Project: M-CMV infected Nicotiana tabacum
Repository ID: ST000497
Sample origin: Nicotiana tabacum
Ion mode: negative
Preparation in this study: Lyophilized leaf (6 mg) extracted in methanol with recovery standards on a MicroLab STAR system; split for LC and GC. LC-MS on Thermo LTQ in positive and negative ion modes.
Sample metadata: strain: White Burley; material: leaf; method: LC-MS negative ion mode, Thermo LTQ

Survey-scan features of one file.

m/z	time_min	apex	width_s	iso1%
204.1	0.80	5.2e3	2	-
387.1	0.82	1.4e4	2	26
440.7	0.82	6.7e3	2	21
341.2	0.83	2.2e5	2	13
363.0	0.83	1.9e4	2	22
404.1	0.83	1.8e4	2	17
683.0	0.83	1.8e4	2	30
422.8	0.83	1.7e4	2	20
721.2	0.83	7.1e3	2	36
705.3	0.83	5.9e3	2	43
116.1	0.87	2.2e4	4	-
174.1	0.89	6.0e3	3	-
222.7	1.01	1.2e4	33	-
151.1	1.07	3.2e5	2	7
208.9	1.07	1.9e4	3	20
343.0	1.07	1.2e4	2	27
148.1	1.08	5.8e3	3	-
279.1	1.12	5.8e3	3	15
122.1	1.14	5.1e3	4	-
137.0	1.15	5.7e3	2	-
330.1	1.16	5.9e4	2	14
218.0	1.18	9.4e4	1	11
246.8	1.18	3.0e4	2	11
123.1	1.18	9.6e3	2	-
203.1	1.18	6.6e3	2	15
180.1	1.18	9.9e3	6	-
309.2	1.18	6.7e3	1	23
168.0	1.21	2.2e4	3	11
187.1	1.22	8.2e3	4	-
150.1	1.24	6.8e3	5	-
242.0	1.26	7.8e3	3	-
244.0	1.27	1.9e4	2	12
329.0	1.33	5.2e3	2	-
500.2	1.34	6.2e3	2	28
218.0	1.34	9.6e3	2	-
243.1	1.37	2.3e5	2	12
486.9	1.37	2.1e4	2	20
111.1	1.37	1.5e4	2	-
288.9	1.37	1.1e4	2	20
283.2	1.37	9.0e3	2	23
306.0	1.38	3.2e4	2	18
279.0	1.38	2.0e4	2	12
281.1	1.38	7.7e3	2	14
133.0	1.39	6.2e5	2	6
377.0	1.39	1.5e4	2	15
191.0	1.39	1.2e4	2	19
130.2	1.39	2.8e4	3	15
341.1	1.41	6.5e3	2	17
355.1	1.42	6.3e3	2	17
218.0	1.43	6.1e4	2	13
237.0	1.43	9.6e3	2	9
242.9	1.45	7.4e4	2	12
346.1	1.45	3.5e4	2	12
216.0	1.47	6.2e3	2	-
228.0	1.53	1.0e4	2	18
385.2	1.58	3.5e4	2	18
282.1	1.58	2.0e4	2	-
207.0	1.58	5.7e3	2	16
134.0	1.60	2.9e5	2	9
197.0	1.60	2.9e4	2	8
353.1	1.60	1.6e4	3	21
293.1	1.60	1.1e4	2	18
180.0	1.60	7.7e3	2	-
269.0	1.60	5.3e3	2	21
169.9	1.60	5.2e3	2	-
260.9	1.61	1.3e4	2	14
232.1	1.63	8.1e3	2	-
293.1	1.66	1.2e4	2	14
330.1	1.71	1.5e4	2	18
136.0	1.73	9.5e3	3	-
187.1	1.74	7.4e3	2	16
339.1	1.77	5.3e3	2	18
251.0	1.80	1.2e4	2	11
307.1	1.80	9.8e3	2	15
354.9	1.87	8.9e3	2	24
172.1	1.91	1.6e5	2	10
171.2	1.92	7.6e4	2	-
170.2	1.92	5.7e4	2	-
169.1	1.93	1.4e4	3	-
337.2	1.94	4.9e4	1	16
353.1	1.94	1.5e4	2	15
164.0	1.94	1.1e5	2	15
241.1	2.01	6.8e3	2	-
186.0	2.02	1.7e4	3	-
173.0	2.09	5.0e3	2	9
592.2	2.12	6.1e3	2	31
367.1	2.15	2.5e4	2	18
648.4	2.16	1.5e4	2	56
650.5	2.16	5.7e3	2	36
208.1	2.17	1.1e6	2	12
417.1	2.17	1.9e5	2	26
416.3	2.17	5.2e4	3	-
254.0	2.17	2.4e4	2	-
415.4	2.17	1.5e4	2	-
439.2	2.17	1.3e4	2	27
625.9	2.17	8.6e3	2	15
647.3	2.17	5.6e3	1	-
625.1	2.17	5.5e3	2	-
455.3	2.17	5.3e3	2	28
206.4	2.18	1.1e4	3	-
207.1	2.18	4.3e4	2	-
203.1	2.19	4.7e4	2	12
289.0	2.20	5.2e3	2	18
247.1	2.23	8.8e3	2	18
368.0	2.29	2.2e4	2	21
337.2	2.29	1.4e4	2	18
279.1	2.34	5.1e3	4	-
368.0	2.39	1.8e4	2	17
350.2	2.39	7.8e3	2	21
299.1	2.41	1.1e4	2	19
337.1	2.43	3.8e4	2	21
421.1	2.46	8.4e3	2	25
351.2	2.50	1.7e4	2	16
126.1	2.57	1.9e4	2	16
467.3	2.57	1.2e4	2	22
319.0	2.68	1.1e4	2	18
261.1	2.71	2.3e4	3	15
450.1	2.74	1.8e4	2	24
319.0	2.74	8.0e3	2	14
175.1	2.75	1.1e4	2	12
472.3	2.78	2.3e4	3	27
686.3	2.92	1.8e4	2	45
387.3	2.92	7.3e3	2	25
293.1	2.93	1.2e4	2	25
602.0	2.93	5.9e3	3	14
234.0	2.93	5.8e3	2	-
198.1	2.94	1.4e6	2	11
396.9	2.94	1.7e5	2	29
400.9	2.94	3.4e4	2	15
600.1	2.94	1.5e4	2	27
419.1	2.94	1.4e4	3	22
620.3	2.94	1.1e4	2	36
421.2	2.94	1.0e4	3	26
821.0	2.94	9.8e3	3	48
618.2	2.94	8.7e3	3	-
282.0	2.94	8.5e3	4	-
634.2	2.94	6.1e3	2	39
619.4	2.94	5.9e3	2	-
622.2	2.94	5.3e3	2	46
398.9	2.94	7.4e4	3	30
467.9	2.94	2.4e4	2	37
470.0	2.94	9.3e3	3	22
244.0	2.94	8.4e3	3	-
269.1	2.95	1.5e4	2	27
702.3	2.96	3.4e4	2	36
681.1	2.98	1.0e4	2	36
716.3	3.03	6.1e3	2	39
255.2	3.04	1.6e4	3	-
215.1	3.04	7.0e3	2	16
403.2	3.05	5.3e3	2	23
686.3	3.08	1.3e4	3	36
716.3	3.08	7.1e3	2	35
702.3	3.09	1.1e4	2	29
385.2	3.09	7.8e3	3	23
387.1	3.14	8.9e3	2	19
430.8	3.14	5.5e3	2	23
328.1	3.17	6.6e3	3	25
242.1	3.17	4.3e5	2	13
244.0	3.17	3.8e5	2	9
486.8	3.17	6.1e4	1	30
488.8	3.17	3.6e4	2	17
485.0	3.17	3.2e4	2	-
484.3	3.17	2.8e4	2	-
486.3	3.17	2.2e4	3	-
716.3	3.17	9.6e3	3	40
509.1	3.17	9.5e3	2	19
326.0	3.17	5.5e3	3	-
779.8	3.18	5.0e3	2	67
226.1	3.19	1.4e4	2	23
229.1	3.21	7.9e3	3	21
698.3	3.24	1.5e4	2	40
535.2	3.25	1.5e4	4	28
381.2	3.27	5.8e3	2	18
417.3	3.32	7.5e3	2	25
521.1	3.32	5.8e3	2	23
803.1	3.33	5.0e3	2	50
821.3	3.36	7.1e3	3	44
417.3	3.37	2.5e4	2	21
449.2	3.45	2.5e4	2	25
837.3	3.46	5.5e3	2	42
454.8	3.47	6.3e3	2	-
484.2	3.52	6.3e4	2	28
486.2	3.52	2.1e4	2	25
299.2	3.54	3.4e4	2	19
431.3	3.59	1.4e4	2	25
299.2	3.60	5.4e3	2	-
835.4	3.61	5.3e3	2	50
431.3	3.64	4.4e4	2	22
413.2	3.64	7.4e3	2	24
215.2	3.64	6.7e3	2	12
821.3	3.66	1.0e5	3	43
481.3	3.71	7.2e3	3	26
291.2	3.77	5.4e3	2	19
517.2	3.77	1.2e4	2	22
325.3	3.80	1.8e4	3	18
803.4	3.81	7.6e3	2	48
401.4	3.82	6.4e3	3	14
835.4	3.82	9.9e4	2	44
357.2	3.84	5.5e3	2	23
805.4	3.89	1.4e4	2	51
